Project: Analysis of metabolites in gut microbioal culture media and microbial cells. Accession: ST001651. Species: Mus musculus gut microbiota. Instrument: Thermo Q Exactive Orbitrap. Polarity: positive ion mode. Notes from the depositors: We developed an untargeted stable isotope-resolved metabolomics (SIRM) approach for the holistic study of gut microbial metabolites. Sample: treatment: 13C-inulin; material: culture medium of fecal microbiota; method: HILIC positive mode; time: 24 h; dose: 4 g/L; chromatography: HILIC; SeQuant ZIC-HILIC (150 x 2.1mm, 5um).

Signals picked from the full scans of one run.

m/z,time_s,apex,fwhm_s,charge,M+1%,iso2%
221.103,551,6.4e5,10,-,-,-
237.107,552,1.6e6,10,-,-,-
240.117,552,1.3e6,10,-,-,-
148.043,552,1.3e6,14,-,-,-
593.258,552,1.2e6,16,1,24,-
269.062,552,1.0e6,14,-,-,-
442.160,552,1.0e6,21,1,20,-
219.097,552,7.7e5,13,-,-,-
246.144,552,7.0e5,19,-,-,-
262.614,553,3.8e6,14,-,-,-
263.617,553,2.8e6,13,1,16,-
172.060,553,2.8e6,11,-,-,-
74.061,553,2.4e6,11,1,9,-
271.069,553,2.1e6,13,1,14,-
150.049,553,1.9e6,13,-,-,-
239.114,553,1.5e6,10,-,-,-
238.110,553,1.1e6,10,-,-,-
214.129,553,1.1e6,11,-,-,-
526.227,553,8.8e5,14,1,22,-
124.079,555,3.0e6,11,-,-,-
76.067,555,2.2e6,11,-,-,-
122.027,555,1.9e6,14,-,-,-
60.911,555,1.3e6,14,-,-,-
524.219,555,1.2e6,16,1,26,-
570.183,555,1.1e6,17,1,29,-
209.971,555,1.0e6,16,-,-,-
235.128,555,1.0e6,9,-,-,-
343.062,555,6.6e5,10,-,-,-
269.026,556,6.5e6,11,1,26,8
189.123,556,5.0e6,16,1,21,-
483.255,556,3.3e6,21,1,24,-
306.057,556,2.6e6,10,1,10,-
223.091,556,1.4e6,10,-,-,-
636.301,556,1.2e6,21,1,29,-
150.067,556,1.1e6,6,-,-,-
222.088,556,1.1e6,11,-,-,-
135.095,556,1.0e6,11,-,-,-
287.171,556,9.6e5,14,-,-,-
220.081,556,6.3e5,20,-,-,-
191.130,558,5.5e6,14,-,-,-
263.116,558,2.0e6,13,-,-,-
152.110,558,8.1e5,14,-,-,-
171.070,558,7.9e5,34,-,-,-
605.259,558,7.0e5,14,1,34,-
259.102,559,5.9e6,10,1,28,20
258.099,559,4.7e6,10,-,-,-
236.104,559,3.1e6,10,-,-,-
256.092,559,2.6e6,10,1,26,-
152.093,559,2.2e6,10,-,-,-
135.067,559,1.8e6,13,-,-,-
264.119,559,1.6e6,13,-,-,-
226.056,559,1.5e6,11,-,-,-
262.113,559,1.1e6,10,-,-,-
253.081,559,1.0e6,10,-,-,-
665.279,559,9.1e5,11,1,33,-
235.101,559,7.9e5,9,-,-,-
226.071,559,7.2e5,9,-,-,-
265.122,559,6.6e5,11,-,-,-
274.103,561,5.9e6,10,1,14,-
133.060,561,2.8e6,10,-,-,-
192.133,561,2.8e6,14,-,-,-
102.055,561,1.9e6,11,1,8,21
202.071,561,1.4e6,11,-,-,-
190.017,561,9.8e5,11,-,-,-
283.103,561,8.6e5,10,-,-,-
193.137,561,7.2e5,13,-,-,-
284.145,561,7.1e5,10,-,-,-
151.070,562,5.2e6,11,-,-,-
225.123,562,4.5e6,11,1,12,-
152.074,562,3.4e6,9,-,-,-
194.048,562,2.9e6,10,1,6,-
84.045,562,1.9e6,13,-,-,-
244.093,562,1.8e6,11,-,-,-
153.077,562,1.5e6,9,-,-,-
354.178,562,1.1e6,23,-,-,-
134.063,562,1.1e6,11,-,-,-
214.155,562,1.0e6,27,-,-,-
236.160,562,9.4e5,10,-,-,-
285.987,562,8.5e5,10,-,-,-
156.065,562,8.0e5,9,-,-,-
299.100,562,7.7e5,13,-,-,-
177.021,562,6.5e5,10,-,-,-
87.045,563,2.6e6,7,-,-,-
150.106,563,2.1e6,13,-,-,-
106.078,563,1.6e6,7,-,-,-
273.987,563,9.3e5,10,-,-,-
274.086,563,6.6e5,14,-,-,-
148.133,565,4.3e6,9,-,-,-
107.081,565,3.4e6,7,-,-,-
226.082,565,2.6e6,11,1,11,-
177.114,565,2.4e6,17,-,-,-
241.129,565,1.9e6,10,-,-,-
117.065,565,1.7e6,20,-,-,-
160.108,565,1.2e6,14,-,-,-
245.076,565,1.1e6,11,-,-,-
134.081,565,1.1e6,13,-,-,-
403.175,565,8.0e5,13,-,-,-
175.108,566,2.3e6,17,1,20,-
375.223,566,1.7e6,16,1,18,-
237.098,566,9.7e5,20,-,-,-
